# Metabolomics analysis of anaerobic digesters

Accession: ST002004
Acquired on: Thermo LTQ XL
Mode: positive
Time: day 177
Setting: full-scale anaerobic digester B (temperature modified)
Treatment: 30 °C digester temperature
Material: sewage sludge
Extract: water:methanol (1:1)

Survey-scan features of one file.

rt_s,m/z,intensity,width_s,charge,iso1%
727,265.111,1.6e4,19,-,-
727,269.101,1.4e4,19,-,-
727,217.104,9.5e3,7,-,-
727,594.204,4.8e4,21,-,-
727,308.090,3.9e4,10,-,-
727,330.061,1.0e4,6,-,-
727,121.974,9.1e3,5,-,-
728,326.067,9.1e4,17,-,-
728,595.197,3.2e4,14,-,-
728,82.026,2.0e4,9,-,-
729,112.896,1.5e4,13,-,-
730,450.648,7.0e4,22,1,19
730,308.103,3.6e4,28,-,-
730,124.086,8.3e3,8,-,-
731,286.106,3.4e4,25,-,-
731,76.075,2.7e4,15,-,-
731,106.971,1.9e4,31,-,-
731,362.025,1.4e4,9,-,-
731,384.025,1.2e4,9,-,-
731,304.071,1.1e4,7,-,-
731,308.081,9.9e3,19,-,-
731,240.015,9.3e3,4,-,-
731,256.973,8.3e3,8,-,-
731,458.346,7.6e3,11,-,-
732,375.250,1.3e4,39,-,-
733,204.141,2.4e4,19,-,-
733,64.023,1.5e4,11,-,-
733,66.149,1.2e4,271,-,-
733,391.283,1.1e4,6,-,-
733,270.070,1.1e4,5,-,-
733,106.996,1.0e4,6,-,-
733,146.094,8.0e3,10,-,-
734,593.201,1.8e5,49,-,-
734,451.150,3.6e4,22,2,60
734,471.354,2.1e4,14,-,-
734,459.634,1.8e4,19,-,-
734,308.112,1.3e4,5,-,-
735,345.170,3.3e4,15,-,-
735,601.189,2.0e4,28,2,43
735,360.958,2.1e4,20,-,-
